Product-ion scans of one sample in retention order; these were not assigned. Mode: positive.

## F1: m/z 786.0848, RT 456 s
184.0733 100
185.0755 3
773.6426 14

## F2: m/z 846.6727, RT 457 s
184.0728 16
785.6489 7
786.5990 18
788.6151 100
846.6608 27

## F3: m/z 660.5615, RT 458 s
149.0228 32
167.0337 5
203.1787 5
209.0804 3
269.2254 7
279.1585 4
287.2362 11
337.2727 9
339.2884 100
361.2729 16
391.2837 13
625.5157 23
643.5252 33
660.5531 77

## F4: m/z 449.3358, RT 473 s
59.0629 18
149.0225 100
167.0340 22
191.0712 4
209.0793 5
279.1617 8
391.2855 20
436.3439 4

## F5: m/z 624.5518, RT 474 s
149.0227 100
167.0334 23
191.0692 14
209.0768 9
209.0844 3
279.1584 7
327.2835 7
337.2707 8
339.2909 11
391.2859 32
436.3351 7
449.3464 10
589.5108 37
624.5474 4

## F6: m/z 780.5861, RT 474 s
184.0728 31
361.2722 12
389.3061 3
420.3228 11
589.5153 4
627.5324 2
639.5696 7
662.5652 2
756.1353 2
758.5670 100
772.6180 92
776.6204 18
776.6671 9
780.5825 79

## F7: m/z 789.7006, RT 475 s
184.0734 100
185.0759 21
186.0774 5
361.2726 2
758.5667 16
771.6609 3
772.6187 15
776.6178 4
780.5827 17
782.5692 37
787.1251 4

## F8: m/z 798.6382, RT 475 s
184.0733 37
185.0765 6
787.6641 3
789.6630 100
798.6337 35

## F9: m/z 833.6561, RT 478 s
184.0726 10
264.2669 4
586.5881 3
604.5991 13
766.6508 33
784.5807 100
784.6566 14
833.6498 20

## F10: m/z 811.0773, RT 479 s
184.0727 23
264.2686 4
626.5829 53
627.5848 12
630.6179 5
750.5752 100
751.5816 16
752.5772 5
787.6636 12
792.6696 11
793.6686 3

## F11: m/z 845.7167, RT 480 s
184.0730 75
787.6058 3
787.6660 34
795.6718 4
813.6809 100
845.7166 7

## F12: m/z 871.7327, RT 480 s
184.0726 25
787.6654 49
813.6815 100
845.6435 4
845.7169 7
871.7289 7

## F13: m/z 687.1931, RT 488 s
239.0943 2
357.0648 3
358.0676 2
359.0275 3
360.0272 6
361.0248 5
362.0256 4
369.3502 24
429.0866 2
430.0869 6
431.0864 7
432.0851 10
669.5566 2
687.1987 100

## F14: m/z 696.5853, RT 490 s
355.0653 2
359.0268 6
369.3508 11
429.0853 7
581.5411 4
602.5829 12
603.5330 13
620.5995 3
643.5258 100
684.2021 25
696.5916 21

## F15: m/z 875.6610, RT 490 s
184.0727 3
652.5967 18
776.5894 30
835.6629 100
875.6686 15

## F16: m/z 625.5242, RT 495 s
59.0627 48
59.0835 6
149.0212 29
167.0338 9
191.0669 12
209.0814 12
221.1133 29
279.1560 34
391.2801 56
391.3067 10
478.3886 22
589.4657 82
589.5267 100
589.5723 5

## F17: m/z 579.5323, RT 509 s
137.0945 5
137.1347 3
149.0945 10
163.1154 10
163.1283 4
165.0908 55
175.1147 4
177.0947 3
205.1217 8
219.1389 7
233.1551 5
261.1784 7
429.3700 100
579.5319 40

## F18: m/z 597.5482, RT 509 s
137.0934 5
149.0951 8
163.1125 8
165.0908 37
175.1091 4
177.0894 6
191.1063 8
205.1223 6
219.1424 8
401.3420 4
429.3731 100
429.4070 4
579.5301 79
579.5871 3

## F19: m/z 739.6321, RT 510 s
59.0625 20
264.2682 5
381.2993 3
580.5367 13
604.6010 4
605.5485 8
612.6044 3
630.6149 25
636.6280 3
648.6270 5
654.5635 5
654.6345 6
695.5569 6
739.6317 100

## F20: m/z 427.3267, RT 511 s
149.0225 100
167.0328 12
191.0692 3
209.0804 4
279.1583 5
369.3491 11
391.2818 13

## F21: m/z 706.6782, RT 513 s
184.0707 2
335.2180 9
369.3502 40
663.5665 6
680.5886 4
698.6047 23
703.5582 100
706.6751 6

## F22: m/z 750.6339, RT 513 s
184.0735 2
335.2162 8
369.3484 42
370.3607 2
663.5651 5
680.5852 2
698.6042 26
703.5562 100
706.5432 2
706.5747 8
706.6827 7
750.6293 34

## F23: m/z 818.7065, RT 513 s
184.0730 100
185.0753 5
186.0771 3
797.6843 5
815.6962 82
818.7056 76

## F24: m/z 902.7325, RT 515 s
184.0731 43
185.0759 6
549.4856 8
575.5005 9
577.5156 2
603.4623 3
611.4651 4
631.4911 3
798.6882 4
815.6970 13
816.7004 100
849.6917 4
867.7032 8
902.7242 100

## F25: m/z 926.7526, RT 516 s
549.4855 7
575.5018 13
599.5019 6
605.4771 5
627.4598 8
629.4753 12
631.4919 7
815.6996 10
816.7009 15
867.7086 7
891.7046 8
902.7214 83
909.7164 7
926.7438 100

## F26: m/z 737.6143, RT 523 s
59.0626 14
161.1323 3
243.2092 3
319.2267 3
335.2197 3
369.3512 100
618.6088 4
663.5717 3
687.5680 6
698.6035 6
703.5598 65
705.5757 3
722.6054 17
737.6135 54

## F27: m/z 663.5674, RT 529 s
262.2527 6
263.2552 5
264.2677 3
295.2254 4
367.3337 3
369.3506 39
495.2652 5
549.4650 5
551.3254 4
607.3872 5
627.6223 4
645.5580 15
645.6338 40
663.5649 100

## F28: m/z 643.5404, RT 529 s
121.0959 7
161.1300 12
175.1456 6
314.2722 3
341.3022 30
342.3039 37
369.3523 54
608.5637 100

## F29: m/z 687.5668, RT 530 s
239.2365 3
341.3031 4
342.3078 4
369.3499 6
383.3138 100
411.3425 2
523.4641 2
551.4983 58
608.5679 13
643.5374 2
643.6051 3
656.5793 76

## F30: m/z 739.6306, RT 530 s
59.0626 16
333.2021 8
369.3490 6
383.3114 8
551.5003 7
656.5774 12
687.5506 9
701.5438 100
726.5498 12
726.6331 63
739.6295 87

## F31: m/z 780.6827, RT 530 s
102.1277 4
333.2016 5
369.3476 6
383.3138 5
551.4998 6
656.5762 9
687.5505 8
701.5410 69
721.4815 2
726.5430 7
726.6358 56
739.6278 100
780.6738 17

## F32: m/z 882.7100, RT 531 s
184.0722 15
656.5814 2
701.5404 15
726.6312 11
739.6310 23
780.5466 6
780.6769 5
793.6196 3
852.6845 100
865.6867 2
882.6980 8

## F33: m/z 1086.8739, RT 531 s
311.2216 4
369.3494 15
599.4994 8
601.5105 3
615.4968 3
679.5638 3
696.5882 6
852.6832 3
871.7335 4
878.6912 4
901.7221 35
906.7672 13
936.7385 100
1086.8679 3

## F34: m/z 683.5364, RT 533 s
265.2515 4
383.3138 54
384.3172 19
409.3300 100
410.3333 40
411.3442 5
549.4854 7
550.4872 2
577.5163 72
578.5194 46
632.6311 12
650.6432 3

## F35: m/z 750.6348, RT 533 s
293.2105 8
311.2195 7
369.3499 100
577.5139 8
578.5258 9
632.6301 7
679.5623 14
682.5984 13
683.5452 5
683.5955 21
696.5913 14
737.6146 85
737.7462 21
750.6364 34

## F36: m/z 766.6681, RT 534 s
88.1125 15
184.0723 35
185.0772 3
369.3514 13
683.5972 5
696.5629 3
696.5962 2
737.6141 19
737.7449 6
750.5580 6
750.6426 8
758.5649 100
761.5822 87
766.6617 45

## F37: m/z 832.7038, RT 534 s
184.0729 24
369.3482 13
696.5847 4
737.6157 25
737.7413 5
750.5562 6
750.6373 11
758.5675 97
761.5831 100
766.5749 7
766.5942 5
766.6658 70
815.6713 8
832.7059 32

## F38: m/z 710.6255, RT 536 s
369.3526 3
409.3292 11
411.3449 16
435.3439 21
437.3624 4
575.5000 20
603.5319 5
607.5599 4
632.6340 6
647.4553 4
672.6241 100
708.6109 25
708.6940 52
710.6185 20

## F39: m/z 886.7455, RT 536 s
184.0725 15
259.2050 4
549.4839 8
571.4702 3
575.4990 10
595.4686 7
597.4869 4
672.6229 6
708.6934 3
710.5523 6
760.5805 23
829.7117 69
851.7103 100
886.7443 62

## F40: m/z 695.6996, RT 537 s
88.1123 6
135.1150 2
252.2703 2
264.2669 31
282.2779 5
339.2910 3
580.5394 16
602.6276 2
614.6221 6
632.6285 100
650.6387 38

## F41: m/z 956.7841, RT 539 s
533.4170 7
575.5013 7
577.5146 7
603.5334 24
615.4967 22
639.4995 5
875.7085 17
879.7392 5
897.7476 18
910.7333 29
921.7490 8
932.6880 6
932.7890 100
956.7933 85

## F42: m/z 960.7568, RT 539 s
603.5315 21
615.4985 8
623.4998 10
625.5152 6
639.4952 7
875.7084 10
897.7501 12
903.7440 6
910.7250 21
921.7495 9
925.7242 32
932.7876 62
956.7934 79
960.7684 100

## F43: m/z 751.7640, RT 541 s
88.1125 10
102.1281 5
184.0732 4
301.2122 4
367.3325 3
369.3488 100
669.5552 21
704.5853 12
710.3792 3
714.6141 3
732.5483 6
732.6224 80
751.7591 10

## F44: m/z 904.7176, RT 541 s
184.0724 24
293.2091 14
369.3498 10
551.5008 4
577.5156 43
605.4740 53
631.4897 75
669.5547 5
732.6234 20
751.6716 6
751.7599 3
788.6120 100
869.7175 9
887.7253 16

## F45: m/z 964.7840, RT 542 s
285.2201 2
575.5002 10
597.4814 3
599.4992 26
601.5125 17
619.4678 4
621.4828 7
623.5011 3
625.5154 2
901.7227 73
904.7512 6
929.7469 12
936.7450 100
964.7845 64

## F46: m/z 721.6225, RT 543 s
59.0625 27
88.1134 5
161.1311 2
265.2692 2
266.2826 26
268.3002 3
284.2941 5
367.3333 10
368.3874 10
369.3494 64
370.3524 11
616.6348 28
634.6470 100
721.6199 71

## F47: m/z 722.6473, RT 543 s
59.0629 25
88.1121 4
161.1325 3
266.2828 17
284.2943 4
319.2254 3
337.2352 4
367.3348 7
368.3862 9
369.3493 99
370.3537 20
616.6340 28
634.6450 100
705.5683 4

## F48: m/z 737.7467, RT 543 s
59.0625 25
88.1128 40
266.2841 12
369.3490 81
370.3539 14
616.6346 20
632.6304 13
634.6442 79
721.6170 93
721.7524 9
722.6183 100
722.7115 14
722.7504 9
737.7422 81

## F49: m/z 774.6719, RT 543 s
88.1127 21
184.0715 11
369.3496 31
370.3530 5
616.6334 9
632.6295 9
634.6450 35
721.6205 41
722.6202 44
722.7086 7
722.7532 5
737.6154 100
737.7451 56
774.6650 84

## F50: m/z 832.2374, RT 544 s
184.0724 16
299.0616 5
355.0688 12
369.3497 12
575.4995 4
616.6334 5
634.6469 21
721.6158 22
722.6208 28
722.7128 4
737.6132 56
737.7461 36
774.6638 100
832.2357 46

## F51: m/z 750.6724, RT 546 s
88.1132 44
317.2077 2
369.3492 8
437.3628 2
461.3603 2
575.4989 5
634.6459 2
647.4537 2
652.6548 2
685.5496 71
709.3746 3
734.6262 27
750.6716 100

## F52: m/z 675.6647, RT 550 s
360.3507 24
383.3283 7
640.6263 100
675.6619 11

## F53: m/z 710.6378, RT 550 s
360.3501 7
369.3508 56
411.3453 32
437.3607 16
439.3765 10
465.3913 5
521.4539 8
549.4852 8
551.5007 16
577.5152 6
640.6258 54
684.6106 27
692.6304 12
710.6325 100

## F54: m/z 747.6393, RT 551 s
59.0626 31
367.2214 5
369.3499 38
370.3526 20
672.5759 2
695.5775 6
710.6227 2
711.5618 42
711.6216 4
717.6349 5
730.5989 3
735.5641 57
735.6403 43
747.6351 100

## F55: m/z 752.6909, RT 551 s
88.1133 52
367.2199 2
369.3502 19
370.3530 9
672.5759 2
695.5724 3
711.5620 28
717.6371 5
730.6081 5
735.5637 51
735.6423 30
747.6356 100
752.6869 78

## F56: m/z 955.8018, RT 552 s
285.2205 7
575.5002 59
577.5156 24
595.4700 6
597.4826 6
601.5144 4
613.4780 3
615.4943 6
621.4827 10
623.4981 4
877.7238 100
895.7297 6
912.7574 46
955.7977 52

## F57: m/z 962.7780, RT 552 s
285.2208 4
339.2890 4
575.5016 21
577.5153 10
597.4836 4
601.5162 10
621.4853 5
623.5016 10
625.5156 20
877.7245 52
912.7609 24
927.7390 56
955.7991 52
962.7742 100

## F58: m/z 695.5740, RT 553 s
147.1155 2
161.1324 3
243.2088 3
259.2427 3
319.2234 4
367.3336 3
369.3501 100
370.3527 3
580.5389 8
640.6257 36
671.5745 18
687.5638 60
688.5709 89
695.5814 26

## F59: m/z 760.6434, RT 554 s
184.0732 55
243.2100 2
259.2424 3
287.2739 2
367.3320 3
369.3511 100
439.3746 2
465.3903 2
487.3778 3
573.4854 3
575.5018 6
671.5751 12
706.6061 5
723.6348 57

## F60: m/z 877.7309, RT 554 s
184.0727 20
285.2200 2
369.3500 20
575.5011 9
577.5120 4
621.4871 4
671.5695 4
723.6353 19
760.5805 100
842.7216 5
877.7261 76

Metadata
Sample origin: Homo sapiens
Material: plasma
Study: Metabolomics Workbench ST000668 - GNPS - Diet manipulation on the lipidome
